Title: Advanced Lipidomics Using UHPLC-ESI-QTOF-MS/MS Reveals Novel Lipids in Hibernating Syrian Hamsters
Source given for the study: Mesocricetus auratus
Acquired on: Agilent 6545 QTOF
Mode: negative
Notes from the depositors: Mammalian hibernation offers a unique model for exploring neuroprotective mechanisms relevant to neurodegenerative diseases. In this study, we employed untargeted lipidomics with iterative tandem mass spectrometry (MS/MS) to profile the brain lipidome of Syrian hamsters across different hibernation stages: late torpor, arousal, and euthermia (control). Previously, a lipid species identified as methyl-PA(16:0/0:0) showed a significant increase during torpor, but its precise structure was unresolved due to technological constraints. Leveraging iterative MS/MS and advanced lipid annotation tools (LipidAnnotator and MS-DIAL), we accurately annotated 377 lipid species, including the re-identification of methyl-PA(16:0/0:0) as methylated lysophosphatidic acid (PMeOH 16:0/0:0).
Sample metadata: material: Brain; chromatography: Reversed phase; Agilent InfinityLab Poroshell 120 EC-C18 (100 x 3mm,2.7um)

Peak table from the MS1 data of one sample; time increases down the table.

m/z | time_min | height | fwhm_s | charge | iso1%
457.226 | 4.31 | 9.6e2 | 5 | - | -
810.496 | 4.31 | 9.4e2 | 12 | 1 | 50
715.609 | 4.31 | 8.3e2 | 5 | - | -
44.998 | 4.31 | 7.9e2 | 4 | - | -
836.508 | 4.31 | 7.8e2 | 12 | - | -
123.968 | 4.31 | 7.7e2 | 7 | - | -
445.314 | 4.31 | 7.0e2 | 2 | - | -
345.014 | 4.31 | 6.5e2 | 10 | - | -
675.021 | 4.31 | 6.5e2 | 7 | - | -
868.528 | 4.31 | 6.3e2 | 16 | - | -
872.527 | 4.31 | 5.9e2 | 5 | - | -
265.147 | 4.33 | 2.2e3 | 7 | - | -
854.518 | 4.33 | 1.1e3 | 12 | 1 | 77
420.267 | 4.33 | 1.0e3 | 6 | - | -
787.506 | 4.33 | 9.5e2 | 12 | 1 | 75
832.530 | 4.33 | 9.2e2 | 6 | 1 | 53
309.173 | 4.33 | 8.7e2 | 11 | - | -
816.532 | 4.33 | 8.3e2 | 12 | 1 | 41
559.299 | 4.33 | 8.1e2 | 7 | - | -
767.487 | 4.33 | 7.6e2 | 5 | - | -
96.960 | 4.33 | 7.1e2 | 12 | - | -
758.530 | 4.33 | 6.7e2 | 9 | - | -
560.371 | 4.33 | 6.4e2 | 3 | - | -
777.488 | 4.33 | 6.0e2 | 16 | - | -
80.917 | 4.33 | 6.0e2 | 8 | - | -
534.356 | 4.35 | 1.5e3 | 4 | 1 | 34
479.370 | 4.35 | 1.2e3 | 6 | - | -
124.966 | 4.35 | 6.7e2 | 9 | - | -
933.535 | 4.35 | 6.4e2 | 5 | - | -
729.473 | 4.35 | 6.2e2 | 6 | - | -
319.231 | 4.37 | 3.3e3 | 11 | 1 | 21
779.505 | 4.37 | 1.4e3 | 10 | 1 | 57
840.536 | 4.37 | 9.6e2 | 11 | 1 | 62
626.499 | 4.37 | 7.1e2 | 5 | - | -
790.520 | 4.37 | 5.8e2 | 18 | - | -
529.350 | 4.37 | 2.6e3 | 4 | 1 | 28
293.177 | 4.37 | 2.4e3 | 13 | - | -
478.361 | 4.37 | 1.8e3 | 6 | - | -
513.354 | 4.37 | 1.5e3 | 4 | 1 | 34
701.474 | 4.37 | 1.5e3 | 9 | 1 | 56
528.352 | 4.37 | 1.4e3 | 4 | - | -
512.355 | 4.37 | 1.2e3 | 4 | - | -
1024.040 | 4.37 | 1.1e3 | 10 | - | -
689.479 | 4.37 | 1.1e3 | 4 | - | -
451.336 | 4.37 | 1.1e3 | 6 | 1 | 40
638.390 | 4.37 | 1.0e3 | 5 | 1 | 39
655.587 | 4.37 | 9.9e2 | 3 | - | -
856.531 | 4.37 | 8.7e2 | 11 | - | -
737.487 | 4.37 | 7.7e2 | 8 | - | -
809.517 | 4.37 | 7.5e2 | 22 | - | -
613.386 | 4.37 | 6.6e2 | 6 | - | -
799.514 | 4.37 | 6.5e2 | 11 | - | -
733.466 | 4.37 | 6.4e2 | 10 | 1 | 53
772.512 | 4.37 | 6.4e2 | 16 | - | -
852.506 | 4.37 | 6.0e2 | 14 | - | -
916.582 | 4.38 | 1.1e3 | 9 | 1 | 57
421.297 | 4.38 | 1.1e3 | 11 | - | -
848.561 | 4.38 | 8.6e2 | 7 | 1 | 56
610.504 | 4.38 | 8.3e2 | 7 | - | -
580.395 | 4.38 | 7.6e2 | 16 | - | -
731.486 | 4.38 | 6.0e2 | 11 | - | -
715.455 | 4.39 | 1.3e3 | 5 | 1 | 48
575.395 | 4.39 | 1.0e3 | 5 | - | -
635.416 | 4.39 | 9.6e2 | 4 | - | -
523.363 | 4.39 | 8.6e2 | 5 | - | -
846.545 | 4.39 | 8.6e2 | 9 | 1 | 69
636.419 | 4.39 | 7.1e2 | 3 | - | -
653.475 | 4.39 | 6.0e2 | 7 | - | -
471.331 | 4.40 | 1.2e3 | 9 | - | -
590.478 | 4.40 | 9.5e2 | 7 | - | -
411.285 | 4.40 | 7.1e2 | 8 | - | -
497.347 | 4.40 | 6.4e2 | 4 | - | -
802.497 | 4.40 | 1.2e3 | 10 | - | -
650.499 | 4.40 | 7.2e2 | 5 | 1 | 66
776.500 | 4.40 | 5.9e2 | 5 | - | -
507.354 | 4.41 | 1.5e3 | 65 | 1 | 42
116.928 | 4.41 | 1.3e3 | 15 | - | -
410.279 | 4.41 | 1.6e3 | 16 | - | -
831.521 | 4.41 | 8.6e2 | 11 | - | -
781.508 | 4.41 | 7.9e2 | 6 | 1 | 67
775.476 | 4.41 | 7.7e2 | 20 | - | -
699.461 | 4.41 | 7.6e2 | 9 | - | -
389.291 | 4.41 | 7.4e2 | 19 | - | -
717.469 | 4.42 | 1.7e3 | 5 | 1 | 43
509.347 | 4.42 | 1.7e3 | 4 | - | -
763.508 | 4.42 | 1.3e3 | 6 | 1 | 75
846.512 | 4.42 | 6.4e2 | 7 | - | -
341.197 | 4.42 | 6.0e2 | 13 | - | -
807.556 | 4.42 | 5.8e2 | 4 | - | -
481.323 | 4.42 | 1.2e3 | 30 | - | -
786.501 | 4.42 | 1.2e3 | 24 | - | -
770.503 | 4.42 | 1.1e3 | 32 | - | -
115.920 | 4.42 | 1.0e3 | 14 | - | -
703.572 | 4.42 | 9.2e2 | 10 | - | -
825.514 | 4.42 | 8.0e2 | 17 | - | -
761.490 | 4.42 | 7.7e2 | 14 | - | -
705.482 | 4.42 | 6.8e2 | 12 | - | -
735.501 | 4.42 | 6.8e2 | 6 | - | -
797.511 | 4.42 | 6.8e2 | 8 | - | -
747.501 | 4.42 | 6.5e2 | 8 | 1 | 71
823.500 | 4.42 | 6.4e2 | 11 | - | -
788.517 | 4.42 | 6.1e2 | 5 | - | -
407.281 | 4.43 | 3.4e3 | 17 | 1 | 37
99.925 | 4.43 | 2.7e3 | 45 | - | -
814.522 | 4.43 | 1.4e3 | 25 | 1 | 82
306.218 | 4.43 | 1.4e3 | 11 | - | -
721.489 | 4.43 | 9.9e2 | 11 | - | -
529.371 | 4.43 | 9.0e2 | 4 | - | -
759.482 | 4.43 | 8.6e2 | 9 | - | -
723.503 | 4.43 | 7.8e2 | 11 | 1 | 48
800.539 | 4.43 | 7.5e2 | 13 | - | -
805.514 | 4.43 | 7.3e2 | 11 | - | -
767.528 | 4.43 | 6.3e2 | 5 | - | -
783.523 | 4.43 | 6.2e2 | 13 | - | -
808.514 | 4.43 | 5.9e2 | 5 | - | -
101.933 | 4.44 | 1.7e3 | 7 | - | -
707.509 | 4.44 | 1.6e3 | 7 | 1 | 50
84.011 | 4.44 | 1.2e3 | 6 | - | -
381.317 | 4.44 | 1.1e3 | 4 | - | -
739.498 | 4.44 | 9.9e2 | 8 | 1 | 55
691.553 | 4.44 | 8.8e2 | 6 | - | -
743.482 | 4.44 | 7.7e2 | 23 | - | -
608.488 | 4.44 | 7.7e2 | 5 | - | -
715.491 | 4.44 | 7.1e2 | 4 | 1 | 70
475.337 | 4.44 | 6.8e2 | 6 | - | -
544.393 | 4.44 | 6.4e2 | 6 | - | -
839.524 | 4.44 | 6.3e2 | 17 | - | -
559.386 | 4.44 | 6.3e2 | 4 | - | -
789.519 | 4.44 | 6.2e2 | 14 | - | -
242.176 | 4.44 | 6.2e2 | 16 | - | -
671.484 | 4.44 | 5.9e2 | 4 | - | -
383.316 | 4.45 | 1.2e3 | 16 | 1 | 38
465.355 | 4.45 | 9.4e2 | 3 | - | -
765.472 | 4.45 | 8.4e2 | 4 | - | -
864.554 | 4.45 | 7.5e2 | 9 | 1 | 59
689.557 | 4.45 | 7.4e2 | 12 | 1 | 54
182.970 | 4.45 | 7.1e2 | 14 | - | -
762.493 | 4.45 | 5.8e2 | 14 | - | -
445.316 | 4.48 | 1.7e3 | 4 | 1 | 31
241.217 | 4.48 | 1.3e3 | 39 | - | -
838.521 | 4.48 | 9.1e2 | 16 | - | -
460.330 | 4.48 | 2.5e3 | 30 | - | -
543.389 | 4.48 | 1.5e3 | 5 | - | -
822.547 | 4.50 | 1.5e3 | 10 | - | -
820.515 | 4.51 | 5.9e2 | 6 | - | -
802.495 | 4.52 | 1.0e3 | 1 | - | -
741.469 | 4.52 | 9.0e2 | 9 | 1 | 72
517.298 | 4.52 | 9.0e2 | 21 | - | -
786.525 | 4.52 | 1.1e3 | 5 | - | -
983.019 | 4.52 | 9.7e2 | 2 | - | -
813.511 | 4.52 | 8.5e2 | 17 | - | -
846.547 | 4.53 | 1.1e3 | 3 | 1 | 46
475.340 | 4.54 | 9.2e2 | 3 | - | -
415.321 | 4.54 | 9.7e2 | 4 | 1 | 31
185.081 | 4.54 | 6.6e2 | 13 | - | -
431.337 | 4.55 | 3.2e3 | 4 | 1 | 34
493.352 | 4.55 | 1.2e3 | 6 | 1 | 34
787.507 | 4.55 | 6.3e2 | 9 | - | -
806.552 | 4.56 | 1.6e3 | 5 | - | -
792.507 | 4.56 | 8.0e2 | 13 | - | -
369.336 | 4.57 | 1.2e3 | 6 | - | -
469.353 | 4.57 | 1.2e3 | 4 | - | -
399.326 | 4.57 | 6.9e2 | 4 | - | -
823.549 | 4.57 | 6.7e2 | 11 | 1 | 51
807.556 | 4.58 | 6.7e2 | 7 | - | -
418.332 | 4.58 | 2.1e3 | 5 | - | -
579.360 | 4.58 | 9.0e2 | 3 | - | -
126.058 | 4.58 | 6.2e2 | 7 | - | -
127.076 | 4.58 | 6.0e2 | 19 | - | -
146.967 | 4.58 | 5.9e2 | 11 | - | -
629.398 | 4.59 | 9.7e2 | 4 | 1 | 42
187.097 | 4.59 | 9.0e2 | 8 | - | -
65.002 | 4.59 | 8.0e2 | 5 | - | -
657.375 | 4.59 | 6.4e2 | 3 | - | -
543.383 | 4.59 | 3.5e3 | 3 | 1 | 29
397.311 | 4.60 | 1.8e3 | 5 | 1 | 28
606.379 | 4.60 | 1.3e3 | 3 | 1 | 36
776.505 | 4.60 | 8.9e2 | 5 | - | -
521.377 | 4.60 | 6.1e2 | 4 | - | -
516.301 | 4.60 | 6.0e2 | 28 | - | -
818.517 | 4.61 | 9.6e2 | 13 | - | -
397.331 | 4.62 | 2.4e3 | 36 | - | -
143.991 | 4.62 | 7.5e2 | 14 | - | -
345.015 | 4.62 | 6.1e2 | 19 | - | -
798.526 | 4.63 | 8.3e2 | 9 | 1 | 64
471.280 | 4.63 | 8.3e2 | 8 | - | -
398.333 | 4.63 | 7.5e2 | 6 | - | -
768.489 | 4.64 | 1.2e3 | 17 | - | -
571.435 | 4.65 | 1.1e3 | 6 | 1 | 49
569.400 | 4.65 | 9.1e2 | 3 | 1 | 48
803.522 | 4.66 | 9.9e2 | 9 | 1 | 82
349.311 | 4.66 | 6.0e2 | 4 | - | -
729.506 | 4.66 | 2.1e3 | 5 | - | -
102.965 | 4.66 | 6.7e2 | 24 | - | -
239.067 | 4.67 | 8.9e2 | 4 | - | -
802.519 | 4.68 | 1.8e3 | 11 | - | -
796.512 | 4.68 | 7.5e2 | 11 | - | -
793.521 | 4.68 | 7.0e2 | 14 | - | -
730.509 | 4.68 | 1.1e3 | 6 | - | -
800.540 | 4.68 | 8.1e2 | 9 | - | -
